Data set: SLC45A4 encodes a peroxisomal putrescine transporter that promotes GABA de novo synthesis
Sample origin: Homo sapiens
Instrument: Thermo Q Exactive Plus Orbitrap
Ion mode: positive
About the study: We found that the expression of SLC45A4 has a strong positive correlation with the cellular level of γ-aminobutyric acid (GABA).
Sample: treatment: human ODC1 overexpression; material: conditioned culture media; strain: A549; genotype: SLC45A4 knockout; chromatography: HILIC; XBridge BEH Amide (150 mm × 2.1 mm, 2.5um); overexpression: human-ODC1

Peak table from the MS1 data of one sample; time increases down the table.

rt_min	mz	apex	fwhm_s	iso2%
16.68	169.086	7.1e4	142	-
16.68	95.086	5.2e4	157	-
16.68	181.134	4.8e4	62	-
16.68	180.159	3.7e4	3	-
16.69	151.087	4.7e4	8	-
16.69	194.139	4.3e4	4	-
16.70	393.265	9.5e4	154	-
16.70	186.113	9.5e4	173	-
16.70	195.114	7.7e4	8	-
16.70	126.092	3.7e4	4	-
16.70	266.123	3.7e4	4	-
16.71	158.056	4.5e4	8	-
16.71	196.133	4.1e4	4	-
16.72	163.112	1.0e5	257	-
16.72	207.086	4.7e4	82	-
16.72	168.066	4.2e4	21	-
16.72	230.989	4.0e4	10	-
16.74	217.118	5.9e4	128	-
16.74	186.149	3.9e4	7	-
16.74	101.035	7.2e4	130	-
16.74	302.196	4.3e4	11	-
16.74	280.175	4.2e4	11	-
16.74	724.469	4.2e4	12	-
16.75	119.086	8.6e4	139	-
16.75	109.102	5.9e4	165	-
16.75	139.112	4.3e4	7	-
16.76	142.123	3.7e4	4	-
16.77	592.390	9.4e4	204	-
16.77	227.089	4.1e4	10	-
16.77	415.779	4.1e4	4	-
16.78	354.264	4.4e4	20	-
16.78	224.186	4.0e4	2	-
16.78	187.144	3.7e4	14	-
16.78	151.087	4.6e4	5	-
16.80	134.118	4.2e4	6	-
16.80	376.211	4.6e4	25	-
16.81	564.359	5.4e4	110	-
16.81	724.469	4.1e4	6	-
16.81	153.102	3.7e4	5	-
16.82	144.066	4.4e4	4	-
16.82	201.123	4.3e4	10	-
16.82	433.284	3.8e4	4	-
16.82	196.133	3.8e4	9	-
16.83	124.097	1.0e5	152	-
16.83	177.112	8.0e4	361	-
16.83	328.145	7.3e4	127	-
16.83	186.953	4.1e4	15	-
16.83	327.201	4.0e4	7	-
16.84	446.260	3.8e4	4	-
16.84	97.040	1.6e5	572	-
16.84	257.179	9.6e4	405	-
16.84	179.128	6.2e4	132	-
16.84	183.113	4.3e4	4	-
16.84	231.084	3.8e4	4	-
16.85	220.925	1.5e5	134	-
16.85	244.191	1.5e5	170	-
16.85	680.442	6.7e4	183	-
16.85	211.096	6.4e4	8	-
16.85	212.128	4.5e4	25	-
16.85	246.170	4.3e4	16	-
16.85	206.129	4.1e4	22	-
16.85	207.159	4.1e4	7	-
16.85	126.066	4.1e4	6	-
16.85	255.207	4.0e4	4	-
16.85	280.175	4.0e4	11	-
16.85	200.023	4.8e4	37	-
16.85	143.082	4.3e4	14	-
16.85	256.263	4.1e4	26	-
16.86	193.118	5.6e4	133	-
16.86	130.123	4.0e4	3	-
16.87	606.369	4.1e4	6	-
16.87	211.133	4.4e4	55	-
16.87	120.102	4.4e4	20	-
16.87	302.196	3.9e4	5	-
16.88	230.175	6.8e4	177	-
16.88	182.139	4.2e4	14	-
16.90	192.123	8.5e4	382	-
16.90	281.159	4.1e4	6	-
16.90	126.055	3.8e4	4	-
16.90	121.065	6.6e4	187	-
16.90	241.105	4.6e4	67	-
16.91	276.196	4.5e4	16	-
16.91	433.284	4.1e4	8	-
16.91	126.091	3.8e4	3	-
16.93	225.110	4.3e4	16	-
16.94	259.115	5.2e4	69	-
16.94	606.369	4.1e4	2	-
16.94	268.176	3.9e4	4	-
16.94	437.291	9.2e4	129	-
16.94	230.989	4.1e4	4	-
16.94	187.144	4.1e4	12	-
16.94	98.072	3.8e4	24	-
16.95	125.032	6.2e4	103	-
16.95	110.072	4.5e4	20	-
16.95	99.081	4.5e4	18	-
16.95	218.139	4.3e4	22	-
16.95	243.084	3.7e4	4	-
16.96	126.066	4.1e4	5	-
16.96	168.102	8.1e4	643	-
16.96	261.131	4.8e4	21	-
16.96	173.129	4.1e4	14	-
16.96	272.258	4.1e4	7	-
16.97	128.107	4.9e4	291	-
16.97	473.301	4.2e4	3	-
16.97	186.149	3.8e4	16	-
16.97	158.922	5.4e4	135	-
16.97	228.159	4.1e4	9	-
16.97	255.120	4.0e4	3	-
16.98	219.134	1.8e5	551	-
16.98	164.930	1.6e5	160	-
16.98	429.275	5.1e4	14	-
16.98	327.201	4.4e4	6	-
16.98	222.149	4.4e4	7	-
16.98	202.107	4.2e4	7	-
16.98	198.185	4.0e4	7	-
16.98	171.113	3.9e4	8	-
17.00	211.096	5.8e4	3	-
17.00	168.066	3.7e4	1	-
17.00	451.288	4.8e4	17	-
17.00	214.180	4.3e4	6	-
17.01	153.102	3.7e4	8	-
17.02	151.087	4.5e4	5	-
17.02	219.110	3.9e4	10	-
17.02	266.124	3.7e4	8	-
17.02	150.091	4.6e4	32	-
17.02	252.189	4.2e4	2	-
17.02	233.100	3.9e4	10	-
17.02	281.159	3.8e4	9	-
17.02	134.056	3.8e4	4	-
17.03	89.071	1.5e5	638	-
17.03	211.095	6.2e4	4	-
17.03	278.211	4.0e4	7	-
17.03	120.102	4.7e4	47	-
17.03	200.968	4.1e4	3	-
17.03	240.108	3.8e4	8	-
17.05	606.370	4.3e4	14	-
17.05	184.889	4.2e4	24	-
17.05	100.087	4.0e4	2	-
17.05	126.055	3.8e4	6	-
17.06	95.145	5.0e4	28	-
17.06	503.330	5.0e4	21	-
17.06	112.112	4.0e4	10	-
17.07	280.175	3.7e4	3	-
17.07	197.089	6.8e4	94	-
17.07	186.149	4.1e4	4	-
17.07	196.133	3.9e4	10	-
17.08	316.197	1.8e5	178	-
17.08	548.364	1.0e5	184	-
17.08	724.469	4.3e4	38	-
17.08	227.089	3.8e4	5	-
17.08	201.123	3.8e4	6	-
17.09	211.096	5.5e4	5	-
17.09	159.076	3.9e4	2	-
17.10	135.102	5.3e4	144	-
17.10	202.107	3.8e4	4	-
17.10	144.928	7.4e4	71	-
17.10	371.252	6.2e4	84	-
17.10	87.067	5.1e4	69	-
17.10	206.129	4.0e4	40	-
17.11	205.107	3.8e4	13	-
17.12	178.022	1.5e5	134	-
17.13	302.196	4.1e4	7	-
17.13	446.260	3.9e4	7	-
17.13	200.968	3.8e4	4	-
17.13	111.067	3.7e4	9	-
17.14	415.779	3.9e4	3	-
17.15	504.338	1.1e5	188	-
17.15	252.189	3.9e4	6	-
17.15	240.152	8.6e4	376	-
17.15	211.095	5.4e4	19	-
17.15	222.005	4.6e4	8	-
17.15	200.989	4.6e4	83	-
17.16	222.149	3.9e4	4	-
17.16	246.170	3.7e4	6	-
17.16	267.120	6.1e4	171	-
17.16	151.087	4.9e4	7	-
17.16	354.264	4.0e4	14	-
17.16	183.062	3.9e4	12	-
17.16	222.170	3.8e4	6	-
17.16	239.164	3.8e4	3	-
17.17	219.110	4.6e4	37	-
17.17	433.284	4.4e4	52	-
17.17	100.087	4.3e4	39	-
17.17	186.953	3.7e4	24	-
17.18	429.275	4.2e4	12	-
17.18	216.159	3.9e4	2	-
17.19	249.073	4.0e4	6	-
17.19	78.119	7.0e4	43	-
17.19	211.096	5.9e4	25	-
17.19	143.082	4.5e4	20	-
17.19	150.091	4.3e4	18	-
17.19	503.330	3.9e4	1	-
17.19	201.123	3.7e4	6	-
17.20	237.164	3.8e4	15	-
17.21	186.995	5.2e4	59	-
17.23	73.029	1.1e5	608	-
17.23	180.159	4.2e4	9	-
17.23	187.144	4.2e4	7	-
17.23	473.301	3.9e4	3	-
17.23	182.082	3.8e4	4	-
17.24	268.176	4.0e4	12	-
17.24	112.112	3.8e4	4	-
17.25	395.239	4.3e4	9	-
17.26	183.062	3.7e4	28	-
17.29	99.081	3.8e4	21	-
17.30	212.128	3.8e4	15	-
17.30	159.113	4.9e4	141	-
17.30	399.249	4.5e4	21	-
17.30	151.087	4.1e4	4	-
17.30	261.131	4.0e4	5	-
17.30	202.107	3.8e4	13	-
17.31	205.107	4.1e4	36	-
17.31	138.030	4.3e4	31	-
17.31	130.123	4.2e4	18	-
17.31	266.160	4.1e4	12	-
17.31	256.264	4.1e4	3	-
17.32	166.052	4.9e4	62	-
17.33	84.045	4.0e4	4	-
17.33	187.144	3.9e4	13	-
17.33	371.316	3.7e4	3	-
17.33	201.073	5.6e4	139	-
17.33	206.028	5.4e4	76	-
17.33	300.892	4.3e4	21	-
17.34	354.264	4.1e4	4	-
17.34	222.005	3.9e4	9	-
17.34	161.081	1.1e5	365	-
17.34	606.369	4.7e4	15	-
17.35	280.954	4.2e4	24	-
17.36	376.211	4.1e4	13	-
17.36	139.075	3.8e4	7	-
17.36	355.233	7.1e4	162	-
17.36	222.062	4.1e4	25	-
17.36	446.260	3.8e4	14	-
17.37	225.110	4.1e4	17	-
17.37	240.108	3.9e4	3	-
17.38	194.139	3.8e4	13	-
17.40	182.082	3.9e4	7	-
17.40	302.269	4.3e4	15	-
17.40	186.149	3.9e4	3	-
17.41	110.072	3.7e4	4	-
17.41	451.288	4.8e4	18	-
17.41	351.178	4.6e4	8	-
17.41	278.211	3.9e4	5	-
17.44	327.201	4.2e4	53	-
17.45	247.004	6.6e4	87	-
17.46	173.129	3.9e4	27	-
17.46	124.040	3.8e4	8	-
17.46	245.100	3.7e4	8	-
17.46	281.159	4.6e4	3	-
17.47	222.005	4.7e4	20	-
17.48	186.149	3.9e4	9	-
17.48	183.113	3.7e4	12	-
17.49	255.120	4.0e4	21	-
17.49	98.072	3.8e4	3	-
17.49	225.110	3.8e4	7	-
17.50	228.144	9.9e4	185	-
17.50	227.139	1.4e5	237	-
17.51	296.170	4.5e4	45	-
17.51	191.103	4.2e4	34	-
17.51	261.131	4.0e4	11	-
17.51	171.113	3.8e4	5	-
17.51	211.133	3.8e4	15	-
17.52	151.087	4.3e4	5	-
17.53	112.040	3.8e4	18	-
17.53	218.139	3.8e4	19	-
17.54	99.081	3.9e4	15	-
17.55	154.086	4.1e4	13	-
17.55	139.075	3.7e4	13	-
17.56	169.126	9.8e4	463	-
17.56	184.889	5.3e4	40	-
17.58	94.066	3.7e4	5	-
17.59	211.096	5.4e4	11	-
17.60	351.178	5.0e4	20	-
17.60	131.082	5.0e4	65	-
17.60	231.084	4.6e4	53	-
17.60	216.160	4.0e4	13	-
17.60	103.051	3.8e4	8	-
17.61	143.082	3.8e4	9	-
17.61	180.087	4.1e4	17	-
17.61	173.129	3.9e4	10	-
17.63	200.023	5.7e4	48	-
17.63	134.118	4.5e4	55	-
17.63	606.369	4.1e4	10	-
17.63	724.469	3.9e4	8	-
17.63	473.301	3.8e4	6	-
17.64	460.312	1.0e5	182	-
17.64	142.939	5.1e4	61	-
17.64	150.113	4.6e4	66	-
17.64	414.270	4.6e4	62	-
17.64	241.105	4.3e4	19	-
17.64	395.239	3.9e4	14	-
17.64	123.117	3.9e4	10	-
17.64	196.133	3.7e4	8	-
17.64	280.954	4.1e4	6	-
17.64	199.046	3.7e4	14	-
17.65	451.288	3.8e4	4	-
17.66	193.107	1.2e5	370	-
17.66	240.180	6.5e4	218	-
17.66	180.095	5.8e4	346	-
17.67	437.792	4.4e4	4	-
17.67	107.071	1.2e5	231	-
17.67	225.110	3.9e4	10	-
17.67	187.144	3.8e4	14	-
17.68	300.892	4.2e4	6	-
17.70	226.165	4.8e4	97	-
17.70	132.066	4.6e4	15	-
17.71	255.120	4.1e4	9	-
17.71	222.170	3.8e4	5	-
17.71	283.175	1.5e5	549	-
17.71	636.416	8.8e4	175	-
17.71	244.166	6.9e4	88	-
17.73	103.051	4.2e4	11	-
17.74	211.096	4.8e4	6	-
17.77	416.286	1.0e5	162	-
17.77	276.196	5.0e4	17	-
17.77	268.176	3.9e4	27	-
17.77	247.227	6.6e4	144	-
17.77	213.153	6.1e4	390	-
17.78	158.081	4.0e4	10	-
17.80	214.180	4.6e4	21	-
17.80	172.133	8.2e4	182	-
17.80	370.244	5.6e4	222	-
17.80	266.160	4.1e4	26	-
17.80	154.086	4.1e4	22	-
17.80	301.141	3.7e4	4	-
17.81	226.180	1.7e5	324	-
17.81	228.159	4.6e4	9	-
17.81	227.212	5.8e4	45	-
17.81	399.178	4.7e4	105	-
17.81	270.279	4.3e4	7	-
17.81	194.139	4.1e4	51	-
17.81	222.062	4.1e4	209	-
17.81	724.469	3.9e4	4	-
17.81	117.066	3.9e4	14	-
17.81	206.129	3.8e4	4	-
17.81	225.196	3.8e4	2	-
17.82	406.280	1.1e5	54	-
17.82	240.131	7.3e4	33	-
17.82	228.150	6.5e4	23	-
17.82	302.196	4.4e4	10	-
17.82	207.086	4.3e4	6	-
17.82	130.123	4.2e4	13	-
17.82	212.128	3.8e4	6	-
17.82	200.023	3.7e4	2	-
17.83	222.149	5.0e4	163	-
17.83	246.170	4.0e4	4	-
17.83	250.179	3.9e4	9	-
17.83	264.253	8.0e4	36	-
17.83	141.102	4.4e4	103	-
17.84	284.295	4.6e4	6	-
17.84	180.159	4.3e4	32	-
17.84	213.148	3.7e4	7	-
17.84	255.207	4.1e4	16	-
17.84	209.154	3.9e4	8	-
17.86	109.076	3.7e4	4	-
17.86	211.097	7.4e4	17	-
17.87	304.285	1.2e5	25	-
17.87	302.269	5.7e4	41	-
17.87	181.122	4.3e4	15	-
17.87	354.264	4.1e4	6	-
17.87	142.123	4.0e4	179	-
17.87	163.133	1.8e5	218	-
17.87	198.149	9.9e4	165	-
17.87	318.264	6.2e4	177	-
17.87	289.293	5.5e4	15	-
17.87	114.066	4.1e4	10	-
17.87	121.101	3.7e4	8	-
17.88	223.154	1.3e5	334	-
17.88	212.164	9.6e4	289	-
17.88	326.217	6.4e4	233	-
17.88	256.154	6.4e4	150	-
17.88	414.270	5.9e4	18	-
17.88	233.100	5.2e4	110	-
17.88	344.207	5.0e4	23	-
17.88	99.081	4.0e4	21	-
17.88	143.082	3.8e4	13	-
17.89	210.185	4.5e4	10	-
17.90	392.264	8.9e4	72	-
17.90	402.358	4.9e4	6	-
17.90	449.337	4.0e4	5	-
17.90	139.112	3.7e4	7	-
17.91	230.248	1.1e5	19	-
17.91	413.266	8.2e4	9	-
17.91	416.374	6.0e4	13	-
17.91	272.258	4.7e4	44	-
17.91	429.369	4.5e4	4	-
17.91	262.165	3.8e4	10	-
17.91	211.133	3.8e4	3	-
17.91	302.196	3.7e4	170	-
17.92	120.056	7.9e4	238	-
17.92	107.967	5.0e4	108	-
17.93	150.091	6.4e4	48	-
17.93	151.087	5.7e4	34	-
17.93	239.164	4.3e4	22	-
17.93	311.206	1.4e5	436	-
17.93	123.117	4.7e4	43	-
17.93	185.081	4.0e4	3	-
17.95	180.102	9.4e4	167	-
17.95	233.078	9.2e4	42	-
17.95	227.175	5.7e4	146	-
